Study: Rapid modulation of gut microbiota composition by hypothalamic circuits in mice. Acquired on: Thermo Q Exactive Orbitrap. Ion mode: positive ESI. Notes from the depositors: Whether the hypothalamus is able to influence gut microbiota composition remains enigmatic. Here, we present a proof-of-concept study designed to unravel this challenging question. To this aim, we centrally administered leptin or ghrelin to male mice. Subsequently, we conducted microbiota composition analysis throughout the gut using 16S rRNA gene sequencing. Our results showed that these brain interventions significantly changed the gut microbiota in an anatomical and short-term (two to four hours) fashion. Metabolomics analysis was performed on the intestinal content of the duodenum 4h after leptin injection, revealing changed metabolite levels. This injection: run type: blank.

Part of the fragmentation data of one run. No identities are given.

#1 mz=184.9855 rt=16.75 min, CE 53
75.0757 100
64.0503 22
122.0845 13
138.1055 6
167.1038 4
77.0913 3

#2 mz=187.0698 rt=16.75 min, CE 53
96.2893 100
82.1058 99
62.9295 98
126.5044 93
79.2973 92
154.5831 91
90.6158 90
78.2401 83
53.6918 81
67.2773 73

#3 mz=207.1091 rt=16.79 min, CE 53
207.1081 100
134.1535 98
190.0508 78
157.1210 72
55.9853 62

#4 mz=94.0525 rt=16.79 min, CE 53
56.9089 100
58.5861 90
56.2168 87
82.0214 87

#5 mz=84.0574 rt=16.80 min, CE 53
74.9289 100
75.0812 95

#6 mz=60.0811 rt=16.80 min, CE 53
60.0811 100
60.0447 8
60.0560 2

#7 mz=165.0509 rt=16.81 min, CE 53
118.0792 100
89.0679 33
100.0555 18
60.0569 14
88.0602 11
102.0712 9
87.0523 5
77.0912 4
92.0041 3
59.0681 2

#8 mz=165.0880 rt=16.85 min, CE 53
118.0793 100
89.0679 34
165.0884 20
60.0569 17
100.0555 14
88.0602 12
102.0714 9
87.0522 7
73.0601 4
77.0912 4

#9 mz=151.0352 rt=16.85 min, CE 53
87.0042 100
106.2977 47
92.0043 46
73.5558 45
80.1686 44
80.3576 44
143.1062 44
68.8467 39

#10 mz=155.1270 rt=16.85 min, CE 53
90.0947 100
137.1037 19
60.0569 13
72.0712 4
114.0915 4
155.1276 3

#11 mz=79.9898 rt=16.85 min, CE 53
64.4418 100
55.9583 81
72.5783 74

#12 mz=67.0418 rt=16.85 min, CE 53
64.4586 100
54.8899 94
50.5605 93
57.2485 85

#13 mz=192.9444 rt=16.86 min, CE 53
129.0204 100
92.0031 76
144.1424 63
128.0202 63
169.0061 60
189.9866 54

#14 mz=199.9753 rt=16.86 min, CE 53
92.0030 100
99.8512 68
158.0592 65
85.0654 60
55.8984 57

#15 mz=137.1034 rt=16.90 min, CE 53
90.0947 100
137.1038 28
60.0569 12
96.0445 7
72.0709 4
96.9370 4

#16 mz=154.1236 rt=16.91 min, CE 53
89.0915 100
90.0948 36
136.0994 21
89.0975 16
60.0568 10
59.0534 8
92.0028 6
71.0674 5
140.8248 4
154.1228 4

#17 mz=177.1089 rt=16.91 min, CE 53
92.0015 100
139.4209 64
99.9695 59
80.8985 50
57.6392 50
54.6618 46

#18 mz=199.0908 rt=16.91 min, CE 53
199.0916 100
74.0968 70
112.0634 57
151.1113 51
72.0449 48
182.1286 47

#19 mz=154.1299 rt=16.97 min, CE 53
89.0914 100
90.0947 34
136.0999 26
89.0975 18
60.0569 9
59.0535 6
71.0677 5
137.1031 3
92.0014 3
72.0711 2

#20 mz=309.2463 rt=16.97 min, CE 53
90.0947 100
155.1273 47
137.1037 26
60.0568 15
92.0023 9
149.9155 4
72.0712 4

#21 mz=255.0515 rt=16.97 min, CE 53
92.0023 100
227.0581 60
72.9373 43
113.9324 42
121.1447 42
142.8953 40
207.2659 38

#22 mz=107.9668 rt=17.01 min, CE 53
90.0946 100
95.0027 35
68.0572 34
76.1003 30

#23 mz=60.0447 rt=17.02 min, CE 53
60.0811 100
60.0447 7
60.0560 2

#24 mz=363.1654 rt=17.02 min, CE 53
363.1658 100
72.9372 36
164.0404 32
90.9477 31
92.0034 30
118.9829 23
103.9645 16
90.0944 15
162.0249 15
333.6928 14

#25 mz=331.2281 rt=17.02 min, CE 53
177.1091 100
90.0949 41
320.7889 16
247.2406 16
318.2433 15
56.0689 12

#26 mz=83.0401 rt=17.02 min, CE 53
51.1498 100
50.7339 100
69.3848 98
53.6264 86
54.3667 78

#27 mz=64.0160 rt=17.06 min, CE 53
64.0184 100
55.1657 44
53.6245 34

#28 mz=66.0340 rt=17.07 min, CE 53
66.0340 100
54.5441 3

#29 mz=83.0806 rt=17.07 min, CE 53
80.7264 100
80.2455 91
64.4896 87

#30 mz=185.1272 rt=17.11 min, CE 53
75.0757 100
185.1275 24
64.0504 19
122.0845 18
138.1057 6
167.1035 5
77.0911 3

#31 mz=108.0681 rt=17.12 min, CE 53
62.9707 100
66.0038 96
70.8836 93

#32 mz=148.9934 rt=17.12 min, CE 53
97.0299 100
94.9700 89
66.9996 79

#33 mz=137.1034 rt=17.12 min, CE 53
92.1106 100
131.0942 76
68.0249 65
79.9216 65
128.9019 55

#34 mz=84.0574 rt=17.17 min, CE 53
84.0561 100
56.0499 93
67.0289 75
55.9381 65

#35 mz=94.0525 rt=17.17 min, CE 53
53.0264 100
52.0187 97
79.8702 74

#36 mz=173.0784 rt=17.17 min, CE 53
173.0788 100
93.2677 69
95.5947 67
90.2642 60
103.6697 60
69.2687 59
92.0047 57

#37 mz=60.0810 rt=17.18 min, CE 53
60.0811 100
60.0448 10
60.0559 2

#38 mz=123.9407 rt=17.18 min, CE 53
77.0912 100
92.0030 50
104.9880 39
83.0604 35
107.9818 35

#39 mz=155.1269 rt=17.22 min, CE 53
90.0947 100
137.1036 22
60.0569 12
155.1272 5
72.0710 4

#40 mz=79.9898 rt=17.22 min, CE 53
72.2904 100
53.9017 93
61.3323 89
62.0544 84
61.1268 82
53.4865 77
55.5390 77

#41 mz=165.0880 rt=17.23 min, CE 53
118.0792 100
89.0679 33
60.0569 18
165.0884 16
100.0555 15
88.0601 12
87.0522 8
102.0714 8
77.0913 7
96.8717 4

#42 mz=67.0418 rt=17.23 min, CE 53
60.3695 100

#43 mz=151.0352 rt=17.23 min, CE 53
92.0019 100
89.0598 88
59.1191 77
89.3041 69
85.4706 65
104.7144 63
72.0172 61
69.1989 61
65.7887 60
60.2604 59

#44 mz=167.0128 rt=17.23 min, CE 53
144.7124 100
138.4041 92
113.3076 89
80.4772 88
78.9160 87
50.7618 86

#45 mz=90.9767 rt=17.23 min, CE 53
50.0156 100
73.0846 75
89.2592 66
64.2720 52
57.4328 51

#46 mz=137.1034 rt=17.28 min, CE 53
90.0947 100
96.0444 31
137.1037 16
103.8005 12
115.6141 12
83.7159 11
99.2910 11
67.1585 11
64.7780 10
61.6801 9

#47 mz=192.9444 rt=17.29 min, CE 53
161.4114 100
129.0198 99
85.9812 88
59.2641 83
51.6154 77
58.1632 77

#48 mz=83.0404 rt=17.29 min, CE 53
57.7970 100
55.1651 97
54.2914 89
58.6464 78

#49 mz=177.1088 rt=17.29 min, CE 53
92.0035 100
132.9314 76
95.0534 72
165.0378 67

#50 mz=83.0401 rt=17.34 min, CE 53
74.0965 100
79.0108 35
66.1767 34

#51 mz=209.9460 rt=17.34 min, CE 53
92.0044 100
156.9603 86
52.9352 77
76.0367 75

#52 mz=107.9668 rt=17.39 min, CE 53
84.0963 100
51.0510 75

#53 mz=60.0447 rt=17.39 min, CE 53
60.0811 100
60.0447 9
60.0559 2

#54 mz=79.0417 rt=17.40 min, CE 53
52.0186 100
63.9980 14
79.0417 9
50.8540 4
51.1237 4
51.5009 4
62.9852 4

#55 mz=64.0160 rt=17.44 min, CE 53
64.0184 100
63.6050 44

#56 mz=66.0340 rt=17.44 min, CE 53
66.0340 100
51.3245 3

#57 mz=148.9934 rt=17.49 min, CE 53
90.4706 100
84.8482 96
55.4918 90
126.7144 88
118.8753 86
116.5959 82
85.1956 77
84.8217 75

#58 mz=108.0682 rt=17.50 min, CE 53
103.8597 100
83.4679 85
83.3740 83
53.7682 70

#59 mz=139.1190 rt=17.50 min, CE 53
92.1101 100
92.0035 88
105.8620 51
92.0465 48
77.0274 46
127.0204 45

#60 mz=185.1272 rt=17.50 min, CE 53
75.0757 100
185.1272 25
64.0503 24
181.9010 10
160.1843 10

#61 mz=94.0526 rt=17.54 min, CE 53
52.0187 100
63.9678 64
83.8780 63

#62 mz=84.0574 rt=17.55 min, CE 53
84.0557 100
53.1369 40
50.7690 39

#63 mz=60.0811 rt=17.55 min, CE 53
60.0811 100
60.0447 8
60.0559 2

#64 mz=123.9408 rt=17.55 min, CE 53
77.0912 100
59.0681 54
92.0004 35

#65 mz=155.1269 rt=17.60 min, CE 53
90.0947 100
137.1038 18
60.0570 14
72.0713 5
114.0917 4
116.1554 2
130.0243 2

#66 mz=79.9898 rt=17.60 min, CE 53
70.6065 100
54.6556 83
68.9028 81
51.0561 77
56.1355 77

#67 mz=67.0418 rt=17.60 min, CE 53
67.0293 100
66.0341 72

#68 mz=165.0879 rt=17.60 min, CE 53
118.0792 100
89.0677 24
165.0883 21
77.0913 15
100.0556 13
59.0493 9
60.0569 8
92.0012 8

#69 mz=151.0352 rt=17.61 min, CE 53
92.0009 100
143.6273 87
100.7650 80
125.4285 79
84.7284 78
146.0108 77
102.3669 74
110.5049 74
75.5510 72
83.3471 68

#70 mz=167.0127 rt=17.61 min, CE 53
92.0046 100
115.6246 100
77.4654 93
71.7344 82

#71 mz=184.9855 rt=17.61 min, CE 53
75.0756 100
64.0502 19
92.0004 16
92.0054 11
109.9113 10
90.8980 10

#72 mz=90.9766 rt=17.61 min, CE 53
54.0214 100
53.5745 99
50.3787 98
54.6620 97
52.9278 88

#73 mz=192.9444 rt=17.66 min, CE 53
92.0045 100
129.0205 100
77.0409 81
119.1561 78

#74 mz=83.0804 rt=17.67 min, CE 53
63.6734 100
78.2309 92

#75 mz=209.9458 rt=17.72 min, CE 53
192.9957 100
88.4297 86
97.0491 83
121.8206 79
79.8468 76
58.1852 76
59.8304 71
79.8411 70
59.0910 67
57.5969 62

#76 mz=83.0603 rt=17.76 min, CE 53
50.4988 100

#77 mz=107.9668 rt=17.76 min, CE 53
55.4211 100
60.7153 100
93.6631 97
105.6963 93
78.7291 86
71.4793 84
54.4138 83
57.1173 83
52.6856 80
71.0985 76

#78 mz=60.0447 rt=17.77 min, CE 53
60.0447 100
56.9597 6

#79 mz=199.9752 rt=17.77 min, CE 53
90.9768 100
104.9885 54
191.8402 54
56.9973 52
109.0638 52
113.9466 50

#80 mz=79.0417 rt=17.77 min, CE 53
52.0186 100
63.9978 12
65.3815 4

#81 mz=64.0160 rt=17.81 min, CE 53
64.0184 100
53.5109 42

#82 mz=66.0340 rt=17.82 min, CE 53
66.0340 100
66.1882 3

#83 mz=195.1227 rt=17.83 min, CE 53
89.0598 100
91.2771 48
157.3625 45
78.2042 39
80.1160 38
51.8839 34

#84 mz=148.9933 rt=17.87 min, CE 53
87.2939 100
78.0049 92
141.2141 89
87.2089 79
72.6814 68
54.6091 68

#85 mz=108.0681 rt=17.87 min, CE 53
75.5914 100
92.0020 95
52.3855 66
56.5507 60

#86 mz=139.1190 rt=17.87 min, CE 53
92.1101 100
92.0023 65
83.9213 41
115.9955 39

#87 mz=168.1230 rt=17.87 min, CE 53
89.0597 100
113.6986 76
50.1012 65
114.8429 65
51.8387 64

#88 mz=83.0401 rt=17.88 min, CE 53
64.0497 100
72.9539 97

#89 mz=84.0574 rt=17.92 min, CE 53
84.0555 100
60.5815 67
73.8108 66
60.2963 65

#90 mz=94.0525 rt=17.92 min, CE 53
52.0186 100
54.9780 79
53.0264 70
79.1185 67
55.2110 66
54.2135 62
50.3978 60
51.8427 57

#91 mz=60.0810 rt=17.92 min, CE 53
60.0811 100
60.0447 9
60.0558 2

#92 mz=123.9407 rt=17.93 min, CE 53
77.0916 100
92.0001 58
63.9716 44

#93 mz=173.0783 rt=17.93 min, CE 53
173.0789 100
92.0028 65
143.6210 47
66.2569 43
54.3104 38
73.0065 37

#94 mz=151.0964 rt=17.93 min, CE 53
92.0023 100
89.0595 87
96.7369 72
91.3403 67
91.6265 67
51.8760 63

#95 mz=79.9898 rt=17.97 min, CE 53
57.1381 100
63.1850 95
58.8596 83
75.9710 80
64.8986 78
71.9333 69
55.1843 68

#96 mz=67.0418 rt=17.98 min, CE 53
54.4693 100

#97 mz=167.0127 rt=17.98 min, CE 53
92.0031 100
87.2498 77
64.2252 67
61.7031 65
55.7334 64
62.5823 63

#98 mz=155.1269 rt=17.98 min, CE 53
90.0947 100
137.1036 26
60.0569 15
114.0914 12
139.8972 6

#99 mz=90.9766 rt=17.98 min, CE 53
67.2003 100
51.7138 98
51.9327 90

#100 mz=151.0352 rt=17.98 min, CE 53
89.0599 100
92.0051 71
92.0000 64
79.6379 57
121.5696 55
103.5621 54
102.3945 53
74.2999 53
74.5049 49
50.4688 42
